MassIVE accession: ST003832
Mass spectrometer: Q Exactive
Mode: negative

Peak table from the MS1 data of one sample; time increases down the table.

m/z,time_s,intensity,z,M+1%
319.068,526,6.6e4,-,-
226.049,526,6.0e4,-,-
238.008,526,5.8e4,-,-
324.066,526,5.4e4,-,-
237.062,526,5.4e4,-,-
316.061,526,5.4e4,-,-
241.218,526,5.3e4,-,-
448.092,526,4.7e4,-,-
420.129,526,4.5e4,-,-
391.089,526,4.4e4,-,-
135.036,528,5.2e5,-,-
110.025,528,4.6e5,-,-
145.063,528,3.6e5,-,-
135.074,528,2.8e5,-,-
92.048,528,2.4e5,-,-
219.071,528,8.7e4,-,-
442.074,528,8.0e4,-,-
323.079,528,6.8e4,-,-
316.118,528,5.2e4,-,-
243.084,528,4.9e4,-,-
384.080,528,4.4e4,-,-
421.080,529,5.8e4,-,-
379.051,529,4.2e4,-,-
128.983,529,3.2e5,-,-
88.041,529,3.1e5,-,-
166.055,529,2.7e5,-,-
367.070,529,1.7e5,-,-
197.023,529,1.5e5,-,-
125.025,529,1.4e5,-,-
147.021,529,1.3e5,-,-
142.015,529,1.3e5,-,-
118.015,529,1.3e5,-,-
222.992,529,1.2e5,-,-
230.031,529,1.2e5,-,-
171.139,529,1.1e5,-,-
215.057,529,1.1e5,-,-
199.171,529,1.1e5,-,-
440.073,529,1.0e5,-,-
118.999,529,9.5e4,-,-
183.007,529,6.9e4,-,-
399.043,529,6.8e4,-,-
319.100,529,6.6e4,-,-
422.144,529,6.4e4,-,-
272.089,529,6.3e4,-,-
185.082,529,6.1e4,-,-
276.045,529,5.8e4,-,-
294.084,529,5.4e4,-,-
487.095,529,5.4e4,-,-
127.015,529,5.2e4,-,-
421.025,529,5.1e4,-,-
416.069,529,4.8e4,-,-
364.042,529,4.6e4,-,-
234.031,529,4.2e4,-,-
397.061,529,4.2e4,-,-
312.066,530,8.1e4,-,-
331.073,531,5.1e5,1,14
337.058,531,4.0e5,1,9
441.070,531,3.8e5,-,-
413.075,531,2.0e5,-,-
402.062,531,1.5e5,-,-
84.009,531,1.3e5,-,-
233.067,531,1.0e5,-,-
387.079,531,9.5e4,-,-
237.125,531,8.5e4,-,-
343.035,531,8.2e4,-,-
185.112,531,7.9e4,-,-
157.087,531,7.1e4,-,-
126.020,531,6.3e4,-,-
412.079,531,6.2e4,-,-
375.078,531,6.2e4,-,-
122.025,531,5.8e4,-,-
345.068,531,5.5e4,-,-
234.062,531,5.5e4,-,-
446.992,531,5.5e4,-,-
101.061,531,5.5e4,-,-
378.037,531,5.4e4,-,-
273.073,531,4.6e4,-,-
304.068,532,1.7e5,-,-
368.089,532,1.1e5,-,-
227.202,532,6.8e4,-,-
369.086,532,5.8e5,1,14
384.068,532,1.5e5,-,-
412.092,532,8.8e4,-,-
145.027,532,8.6e4,-,-
383.084,532,4.7e4,-,-
439.057,532,4.5e4,-,-
680.148,532,4.4e4,-,-
144.969,533,4.1e5,-,-
135.945,533,9.1e4,-,-
123.902,533,8.5e4,-,-
361.040,533,7.6e4,-,-
233.155,533,6.0e4,-,-
414.079,533,5.0e4,-,-
237.004,533,4.8e4,-,-
317.050,533,4.8e4,-,-
280.984,533,4.3e4,-,-
311.062,535,4.7e5,-,-
357.068,535,1.4e5,-,-
395.065,535,3.3e5,-,-
382.081,535,2.9e5,-,-
382.068,535,2.8e5,-,-
381.049,535,2.1e5,1,20
378.099,535,2.1e5,1,21
289.068,535,1.5e5,-,-
129.031,535,1.2e5,-,-
364.070,535,1.0e5,-,-
336.063,535,8.2e4,-,-
131.024,535,7.5e4,-,-
152.981,535,7.4e4,-,-
269.015,535,6.7e4,-,-
244.047,535,6.7e4,-,-
288.976,535,5.8e4,-,-
348.075,535,5.8e4,-,-
96.009,535,5.8e4,-,-
230.003,535,5.0e4,-,-
249.062,535,4.9e4,-,-
320.033,535,4.5e4,-,-
686.104,535,4.4e4,-,-
263.041,535,4.2e4,-,-
420.072,536,6.6e4,-,-
95.980,536,1.3e5,-,-
441.051,536,1.1e5,-,-
145.025,536,1.0e5,-,-
281.029,536,7.1e4,-,-
286.021,536,6.7e4,-,-
425.074,536,6.6e4,-,-
265.038,536,5.7e4,-,-
244.986,536,4.9e4,-,-
129.059,536,4.7e4,-,-
380.065,538,1.4e5,-,-
186.041,538,7.0e4,-,-
158.083,538,6.0e4,-,-
331.556,538,5.2e4,-,-
483.081,538,4.9e4,-,-
112.041,538,4.8e4,-,-
404.085,538,4.2e4,-,-
419.069,539,4.4e5,-,-
364.058,539,3.4e5,-,-
427.055,539,2.2e5,-,-
334.059,539,2.0e5,-,-
426.071,539,2.0e5,1,20
381.085,539,1.4e5,-,-
409.080,539,1.3e5,1,12
426.058,539,8.4e4,-,-
465.070,539,7.5e4,-,-
191.039,539,7.4e4,-,-
378.037,539,5.4e4,-,-
87.045,539,5.0e4,-,-
122.025,539,4.9e4,-,-
351.074,541,2.3e5,-,-
351.022,541,5.3e4,-,-
144.967,541,2.4e5,-,-
425.087,541,2.2e5,1,17
380.048,541,2.1e5,-,-
381.032,541,1.7e5,-,-
406.045,541,1.1e5,-,-
277.038,541,1.1e5,-,-
188.020,541,1.1e5,-,-
200.021,541,9.6e4,-,-
397.044,541,8.3e4,-,-
291.053,541,8.1e4,-,-
294.994,541,5.1e4,-,-
407.064,542,3.8e5,-,-
203.020,542,2.0e5,-,-
408.048,542,1.6e5,-,-
435.079,542,1.4e5,-,-
379.033,542,1.1e5,-,-
275.089,542,9.5e4,-,-
424.090,542,8.3e4,-,-
191.029,542,7.8e4,-,-
217.017,542,6.9e4,-,-
246.034,542,5.6e4,-,-
424.055,542,5.5e4,-,-
425.004,542,5.5e4,-,-
396.069,542,4.3e4,-,-
390.983,542,4.2e4,-,-
388.035,542,4.2e4,-,-
377.018,544,4.4e4,-,-
694.134,544,2.1e5,1,40
409.064,544,2.1e5,1,24
167.045,544,1.9e5,-,-
112.012,544,1.2e5,-,-
698.084,544,1.2e5,1,21
461.075,544,9.2e4,-,-
366.069,544,8.2e4,-,-
335.027,544,7.9e4,-,-
251.078,544,7.8e4,-,-
495.081,544,6.9e4,-,-
205.036,544,6.5e4,-,-
329.033,544,5.8e4,-,-
471.027,544,5.0e4,-,-
259.046,544,4.5e4,-,-
254.249,544,4.4e4,-,-
148.034,545,4.7e5,-,-
339.058,545,4.4e5,1,10
346.057,545,4.0e5,1,13
341.074,545,3.3e5,1,7
193.024,545,2.7e5,-,-
663.109,545,2.7e5,-,-
278.999,545,2.2e5,-,-
